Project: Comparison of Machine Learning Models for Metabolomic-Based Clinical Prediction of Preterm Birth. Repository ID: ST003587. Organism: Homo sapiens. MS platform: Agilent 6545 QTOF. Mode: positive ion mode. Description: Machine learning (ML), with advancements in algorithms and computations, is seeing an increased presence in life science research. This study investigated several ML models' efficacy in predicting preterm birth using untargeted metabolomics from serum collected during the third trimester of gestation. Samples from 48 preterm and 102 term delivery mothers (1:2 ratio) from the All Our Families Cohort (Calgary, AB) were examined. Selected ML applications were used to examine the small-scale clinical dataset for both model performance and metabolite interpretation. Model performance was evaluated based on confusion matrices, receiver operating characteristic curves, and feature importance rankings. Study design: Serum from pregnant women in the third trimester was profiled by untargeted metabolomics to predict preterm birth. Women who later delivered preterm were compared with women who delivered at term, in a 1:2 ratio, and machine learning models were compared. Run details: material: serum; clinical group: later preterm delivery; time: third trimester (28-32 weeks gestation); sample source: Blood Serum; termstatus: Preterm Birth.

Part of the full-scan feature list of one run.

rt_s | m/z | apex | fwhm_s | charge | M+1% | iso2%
288 | 247.055 | 4.6e2 | 8 | - | - | -
288 | 405.758 | 4.4e2 | 9 | - | - | -
288 | 126.593 | 4.4e2 | 3 | - | - | -
288 | 525.301 | 2.4e2 | 3 | - | - | -
288 | 830.977 | 6.2e2 | 11 | 2 | 62 | -
288 | 655.779 | 3.0e2 | 2 | - | - | -
288 | 261.156 | 4.7e2 | 4 | - | - | -
288 | 122.096 | 4.1e2 | 10 | - | - | -
288 | 449.837 | 3.8e2 | 4 | - | - | -
289 | 666.269 | 6.7e2 | 3 | 2 | 62 | -
289 | 211.143 | 6.0e2 | 3 | - | - | -
289 | 513.303 | 3.9e2 | 6 | - | - | -
289 | 642.868 | 6.0e2 | 13 | - | - | -
289 | 655.280 | 5.4e2 | 3 | - | - | -
289 | 161.057 | 9.5e2 | 3 | - | - | -
289 | 685.103 | 6.8e2 | 3 | 2 | 43 | -
289 | 565.224 | 3.6e2 | 3 | - | - | -
289 | 389.800 | 3.2e2 | 2 | - | - | -
290 | 165.089 | 1.0e3 | 4 | - | - | -
290 | 446.294 | 7.9e2 | 3 | - | - | -
290 | 272.185 | 7.2e2 | 3 | - | - | -
290 | 676.669 | 6.6e2 | 4 | 3 | 113 | -
290 | 197.078 | 5.4e2 | 4 | - | - | -
290 | 886.512 | 5.1e2 | 13 | - | - | -
290 | 576.214 | 3.6e2 | 2 | - | - | -
290 | 356.881 | 3.2e2 | 5 | - | - | -
290 | 791.797 | 3.0e2 | 2 | - | - | -
290 | 950.549 | 2.8e2 | 2 | 2 | 118 | -
290 | 538.809 | 1.4e3 | 15 | - | - | -
290 | 613.339 | 5.3e2 | 4 | - | - | -
290 | 595.345 | 4.5e2 | 14 | - | - | -
290 | 684.851 | 4.4e2 | 3 | 2 | 120 | -
290 | 240.128 | 3.3e2 | 2 | - | - | -
290 | 594.343 | 1.5e3 | 16 | 2 | 69 | -
290 | 726.415 | 3.7e2 | 13 | - | - | -
290 | 788.464 | 3.3e2 | 14 | 1 | 77 | -
290 | 197.116 | 3.0e2 | 4 | - | - | -
291 | 318.164 | 8.4e2 | 3 | - | - | -
291 | 181.084 | 7.6e2 | 8 | - | - | -
291 | 201.112 | 5.9e2 | 4 | - | - | -
291 | 123.081 | 5.8e2 | 4 | - | - | -
291 | 475.324 | 4.5e2 | 3 | - | - | -
291 | 224.126 | 4.3e2 | 2 | - | - | -
291 | 941.544 | 4.0e2 | 10 | 2 | 103 | -
291 | 895.516 | 4.0e2 | 9 | - | - | -
291 | 887.013 | 3.7e2 | 7 | - | - | -
291 | 169.085 | 3.4e2 | 3 | - | - | -
291 | 546.319 | 2.5e2 | 2 | - | - | -
291 | 539.310 | 9.3e2 | 16 | 2 | 45 | -
291 | 297.180 | 7.3e2 | 4 | - | - | -
291 | 698.904 | 4.9e2 | 10 | 2 | 59 | -
291 | 180.045 | 4.0e2 | 2 | - | - | -
291 | 233.115 | 3.9e2 | 3 | - | - | -
291 | 215.125 | 3.7e2 | 7 | - | - | -
291 | 192.942 | 3.4e2 | 2 | - | - | -
291 | 847.505 | 3.3e2 | 12 | - | - | -
291 | 461.293 | 4.7e2 | 11 | - | - | -
292 | 655.534 | 5.0e2 | 8 | - | - | -
292 | 753.937 | 4.7e2 | 12 | - | - | -
292 | 886.010 | 4.6e2 | 11 | - | - | -
292 | 225.110 | 1.5e3 | 6 | - | - | -
292 | 207.099 | 1.1e3 | 4 | - | - | -
292 | 242.107 | 4.4e2 | 5 | - | - | -
292 | 655.736 | 5.7e2 | 10 | - | - | -
292 | 942.547 | 3.2e2 | 6 | - | - | -
293 | 317.156 | 6.6e2 | 8 | - | - | -
293 | 98.043 | 4.7e2 | 2 | - | - | -
293 | 754.437 | 4.0e2 | 10 | - | - | -
293 | 655.332 | 3.0e2 | 5 | - | - | -
293 | 469.277 | 2.4e2 | 2 | - | - | -
293 | 229.104 | 1.2e3 | 7 | - | - | -
293 | 846.504 | 6.1e2 | 20 | - | - | -
293 | 372.224 | 5.3e2 | 3 | - | - | -
293 | 525.302 | 3.1e2 | 7 | - | - | -
293 | 781.950 | 2.7e2 | 3 | 2 | 129 | -
293 | 352.164 | 6.2e2 | 3 | - | - | -
293 | 809.470 | 4.4e2 | 13 | 2 | 66 | -
293 | 837.483 | 3.4e2 | 6 | - | - | -
293 | 997.579 | 3.4e2 | 8 | - | - | -
294 | 140.107 | 6.0e2 | 3 | - | - | -
294 | 162.089 | 4.8e2 | 2 | - | - | -
294 | 957.569 | 4.3e2 | 19 | 1 | 66 | -
294 | 90.008 | 3.8e2 | 19 | - | - | -
294 | 144.984 | 3.1e2 | 5 | - | - | -
294 | 545.816 | 4.1e2 | 12 | - | - | -
295 | 153.055 | 4.0e2 | 3 | - | - | -
295 | 997.078 | 3.0e2 | 3 | - | - | -
295 | 516.827 | 3.1e2 | 2 | - | - | -
295 | 601.852 | 2.8e2 | 9 | - | - | -
295 | 233.078 | 1.2e3 | 3 | - | - | -
295 | 650.379 | 1.1e3 | 15 | - | - | -
295 | 182.088 | 3.5e2 | 5 | - | - | -
295 | 572.360 | 3.1e2 | 5 | - | - | -
295 | 703.412 | 2.5e2 | 3 | - | - | -
296 | 221.078 | 9.2e2 | 4 | - | - | -
296 | 283.114 | 3.8e2 | 7 | - | - | -
296 | 211.095 | 3.2e2 | 3 | - | - | -
296 | 789.458 | 2.8e2 | 3 | - | - | -
296 | 736.439 | 2.7e2 | 3 | - | - | -
296 | 948.550 | 2.6e2 | 3 | - | - | -
